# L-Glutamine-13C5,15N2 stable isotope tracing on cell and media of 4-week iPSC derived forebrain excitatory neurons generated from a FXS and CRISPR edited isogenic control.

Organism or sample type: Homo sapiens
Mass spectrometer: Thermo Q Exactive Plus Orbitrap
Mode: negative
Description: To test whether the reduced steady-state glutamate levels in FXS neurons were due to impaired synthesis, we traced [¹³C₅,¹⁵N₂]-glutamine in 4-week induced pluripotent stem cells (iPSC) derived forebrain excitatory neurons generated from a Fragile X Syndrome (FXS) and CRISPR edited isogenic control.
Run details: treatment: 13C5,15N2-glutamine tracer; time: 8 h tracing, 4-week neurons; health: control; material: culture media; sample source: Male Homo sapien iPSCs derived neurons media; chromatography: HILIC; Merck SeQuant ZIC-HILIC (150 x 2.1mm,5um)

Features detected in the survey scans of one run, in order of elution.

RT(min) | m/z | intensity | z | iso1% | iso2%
2.48 | 94.003 | 4.5e5 | - | - | -
2.48 | 119.060 | 4.4e5 | - | - | -
2.48 | 178.061 | 4.4e5 | - | - | -
2.48 | 158.035 | 4.4e5 | - | - | -
2.48 | 191.057 | 4.3e5 | - | - | -
2.48 | 147.030 | 4.3e5 | - | - | -
2.48 | 191.093 | 4.3e5 | - | - | -
2.48 | 166.061 | 4.3e5 | - | - | -
2.48 | 205.073 | 4.2e5 | - | - | -
2.48 | 239.105 | 4.2e5 | - | - | -
2.48 | 200.057 | 4.2e5 | - | - | -
2.48 | 164.082 | 4.0e5 | - | - | -
2.48 | 159.030 | 4.0e5 | - | - | -
2.48 | 162.078 | 3.9e5 | - | - | -
2.48 | 243.100 | 3.9e5 | - | - | -
2.48 | 169.097 | 3.8e5 | - | - | -
2.48 | 211.073 | 3.8e5 | - | - | -
2.48 | 204.089 | 3.8e5 | - | - | -
2.48 | 199.062 | 3.7e5 | - | - | -
2.48 | 139.050 | 3.6e5 | - | - | -
2.48 | 169.051 | 3.6e5 | - | - | -
2.48 | 176.046 | 3.6e5 | - | - | -
2.48 | 230.104 | 3.5e5 | - | - | -
2.48 | 110.024 | 3.5e5 | - | - | -
2.48 | 158.071 | 3.5e5 | - | - | -
2.48 | 142.040 | 3.5e5 | - | - | -
2.48 | 76.003 | 3.4e5 | - | - | -
2.48 | 127.050 | 3.4e5 | - | - | -
2.48 | 94.029 | 3.4e5 | - | - | -
2.48 | 182.046 | 3.3e5 | - | - | -
2.48 | 203.057 | 3.3e5 | - | - | -
2.48 | 140.046 | 3.2e5 | - | - | -
2.48 | 151.050 | 3.2e5 | - | - | -
2.48 | 176.057 | 3.2e5 | - | - | -
2.48 | 143.035 | 3.2e5 | - | - | -
2.48 | 255.100 | 3.1e5 | - | - | -
2.48 | 242.105 | 3.1e5 | - | - | -
2.48 | 185.046 | 3.0e5 | - | - | -
2.48 | 223.073 | 3.0e5 | - | - | -
2.48 | 115.029 | 3.0e5 | - | - | -
2.48 | 193.072 | 3.0e5 | - | - | -
2.48 | 98.035 | 2.9e5 | - | - | -
2.48 | 179.057 | 2.9e5 | - | - | -
2.48 | 151.062 | 2.9e5 | - | - | -
2.48 | 199.073 | 2.8e5 | - | - | -
2.48 | 162.030 | 2.8e5 | - | - | -
2.48 | 229.084 | 2.8e5 | - | - | -
2.48 | 217.073 | 2.8e5 | - | - | -
2.48 | 176.082 | 2.8e5 | - | - | -
2.48 | 172.051 | 2.7e5 | - | - | -
2.48 | 104.024 | 2.7e5 | - | - | -
2.48 | 192.066 | 2.7e5 | - | - | -
2.48 | 180.077 | 2.7e5 | - | - | -
2.48 | 224.094 | 2.6e5 | - | - | -
2.48 | 226.073 | 2.6e5 | - | - | -
2.48 | 188.093 | 2.5e5 | - | - | -
2.48 | 149.035 | 2.5e5 | - | - | -
2.48 | 207.088 | 2.4e5 | - | - | -
2.48 | 212.057 | 2.4e5 | - | - | -
2.48 | 241.084 | 2.4e5 | - | - | -
2.48 | 144.019 | 2.4e5 | - | - | -
2.48 | 177.041 | 2.4e5 | - | - | -
2.48 | 299.114 | 2.4e5 | - | - | -
2.48 | 218.068 | 2.4e5 | - | - | -
2.48 | 153.030 | 2.3e5 | - | - | -
2.48 | 170.046 | 2.3e5 | - | - | -
2.48 | 197.082 | 2.3e5 | - | - | -
2.48 | 227.105 | 2.2e5 | - | - | -
2.48 | 230.068 | 2.2e5 | - | - | -
2.48 | 221.104 | 2.2e5 | - | - | -
2.48 | 115.014 | 2.2e5 | - | - | -
2.48 | 257.116 | 2.2e5 | - | - | -
2.48 | 154.061 | 2.2e5 | - | - | -
2.48 | 94.040 | 2.2e5 | - | - | -
2.48 | 232.084 | 2.2e5 | - | - | -
2.48 | 117.045 | 2.2e5 | - | - | -
2.48 | 201.089 | 2.1e5 | - | - | -
2.48 | 251.105 | 2.1e5 | - | - | -
2.48 | 267.100 | 2.1e5 | 1 | 5 | -
2.48 | 252.100 | 2.0e5 | - | - | -
2.48 | 253.085 | 2.0e5 | - | - | -
2.48 | 240.089 | 2.0e5 | - | - | -
2.48 | 189.041 | 2.0e5 | - | - | -
2.48 | 115.050 | 2.0e5 | - | - | -
2.48 | 219.088 | 2.0e5 | - | - | -
2.48 | 264.101 | 1.9e5 | - | - | -
2.48 | 213.078 | 1.9e5 | - | - | -
2.48 | 269.116 | 1.9e5 | - | - | -
2.48 | 106.036 | 1.9e5 | - | - | -
2.48 | 187.073 | 1.9e5 | - | - | -
2.48 | 146.046 | 1.8e5 | - | - | -
2.48 | 244.084 | 1.8e5 | - | - | -
2.48 | 141.066 | 1.8e5 | - | - | -
2.48 | 137.071 | 1.8e5 | - | - | -
2.48 | 97.003 | 1.7e5 | - | - | -
2.48 | 226.109 | 1.7e5 | - | - | -
2.48 | 222.078 | 1.7e5 | - | - | -
2.48 | 79.029 | 1.7e5 | - | - | -
2.48 | 155.045 | 1.7e5 | - | - | -
2.48 | 192.077 | 1.7e5 | - | - | -
2.48 | 214.109 | 1.6e5 | - | - | -
2.48 | 195.066 | 1.6e5 | - | - | -
2.48 | 239.069 | 1.6e5 | - | - | -
2.48 | 266.116 | 1.6e5 | - | - | -
2.48 | 93.045 | 1.5e5 | - | - | -
2.48 | 249.089 | 1.5e5 | - | - | -
2.48 | 227.068 | 1.5e5 | - | - | -
2.48 | 220.084 | 1.5e5 | - | - | -
2.48 | 125.071 | 1.4e5 | - | - | -
2.48 | 126.030 | 1.4e5 | - | - | -
2.48 | 149.071 | 1.4e5 | - | - | -
2.48 | 246.100 | 1.4e5 | - | - | -
2.48 | 231.100 | 1.4e5 | - | - | -
2.48 | 188.082 | 1.4e5 | - | - | -
2.48 | 215.057 | 1.3e5 | - | - | -
2.48 | 84.019 | 1.3e5 | - | - | -
2.48 | 254.105 | 1.3e5 | - | - | -
2.48 | 234.100 | 1.3e5 | - | - | -
2.48 | 268.096 | 1.3e5 | - | - | -
2.48 | 167.057 | 1.3e5 | - | - | -
2.48 | 96.044 | 1.3e5 | - | - | -
2.48 | 258.100 | 1.2e5 | - | - | -
2.48 | 141.030 | 1.2e5 | - | - | -
2.48 | 100.998 | 1.2e5 | - | - | -
2.48 | 259.095 | 1.2e5 | - | - | -
2.48 | 253.121 | 1.2e5 | - | - | -
2.48 | 217.108 | 1.2e5 | - | - | -
2.48 | 238.085 | 1.2e5 | - | - | -
2.48 | 278.116 | 1.2e5 | - | - | -
2.48 | 273.111 | 1.2e5 | - | - | -
2.48 | 281.116 | 1.2e5 | - | - | -
2.48 | 229.072 | 1.2e5 | - | - | -
2.48 | 285.111 | 1.2e5 | - | - | -
2.48 | 282.112 | 1.2e5 | - | - | -
2.48 | 271.095 | 1.2e5 | - | - | -
2.48 | 294.111 | 1.1e5 | - | - | -
2.48 | 231.088 | 1.1e5 | - | - | -
2.48 | 236.093 | 1.1e5 | - | - | -
2.48 | 270.111 | 1.1e5 | - | - | -
2.48 | 250.085 | 1.1e5 | - | - | -
2.48 | 139.061 | 1.1e5 | - | - | -
2.48 | 244.120 | 1.1e5 | - | - | -
2.48 | 256.121 | 1.0e5 | - | - | -
2.48 | 296.127 | 9.8e4 | - | - | -
2.48 | 252.090 | 9.8e4 | - | - | -
2.48 | 224.057 | 9.7e4 | - | - | -
2.48 | 238.109 | 9.7e4 | - | - | -
2.48 | 181.086 | 9.6e4 | - | - | -
2.48 | 260.115 | 9.6e4 | - | - | -
2.48 | 265.085 | 9.5e4 | - | - | -
2.48 | 139.014 | 9.5e4 | - | - | -
2.48 | 168.077 | 9.4e4 | - | - | -
2.48 | 233.103 | 9.4e4 | - | - | -
2.48 | 242.068 | 9.3e4 | - | - | -
2.48 | 84.044 | 9.3e4 | - | - | -
2.48 | 293.127 | 9.2e4 | - | - | -
2.48 | 279.100 | 9.1e4 | - | - | -
2.48 | 238.073 | 9.0e4 | - | - | -
2.48 | 257.080 | 9.0e4 | - | - | -
2.48 | 308.127 | 8.8e4 | - | - | -
2.48 | 243.088 | 8.8e4 | - | - | -
2.48 | 240.100 | 8.8e4 | - | - | -
2.48 | 228.052 | 8.7e4 | - | - | -
2.48 | 298.106 | 8.5e4 | - | - | -
2.48 | 269.080 | 8.5e4 | - | - | -
2.48 | 280.096 | 8.4e4 | - | - | -
2.48 | 179.071 | 8.4e4 | - | - | -
2.48 | 247.095 | 8.3e4 | - | - | -
2.48 | 235.074 | 8.0e4 | - | - | -
2.48 | 299.126 | 8.0e4 | - | - | -
2.48 | 241.120 | 8.0e4 | - | - | -
2.48 | 265.121 | 8.0e4 | - | - | -
2.48 | 221.068 | 7.9e4 | - | - | -
2.48 | 262.095 | 7.9e4 | - | - | -
2.48 | 263.105 | 7.8e4 | - | - | -
2.48 | 72.992 | 7.8e4 | - | - | -
2.48 | 287.126 | 7.7e4 | - | - | -
2.48 | 292.096 | 7.7e4 | - | - | -
2.48 | 280.132 | 7.7e4 | - | - | -
2.48 | 256.084 | 7.7e4 | - | - | -
2.48 | 271.131 | 7.6e4 | - | - | -
2.52 | 151.039 | 1.1e5 | - | - | -
2.52 | 145.086 | 8.3e4 | - | - | -
2.52 | 158.126 | 7.7e4 | - | - | -
2.57 | 93.033 | 5.5e5 | - | - | -
2.60 | 115.058 | 7.8e4 | - | - | -
2.64 | 117.020 | 2.0e5 | - | - | -
2.64 | 180.033 | 1.1e5 | - | - | -
2.64 | 174.041 | 8.7e4 | - | - | -
2.64 | 122.966 | 8.5e4 | - | - | -
2.64 | 127.039 | 8.2e4 | - | - | -
2.69 | 190.054 | 4.5e5 | - | - | -
2.69 | 109.003 | 1.2e5 | - | - | -
2.72 | 131.070 | 1.0e5 | - | - | -
2.77 | 72.008 | 8.1e4 | - | - | -
2.77 | 106.043 | 7.4e4 | - | - | -
2.81 | 97.065 | 1.2e5 | - | - | -
2.81 | 187.073 | 1.1e5 | - | - | -
2.81 | 119.043 | 9.8e4 | - | - | -
2.81 | 188.082 | 7.9e4 | - | - | -
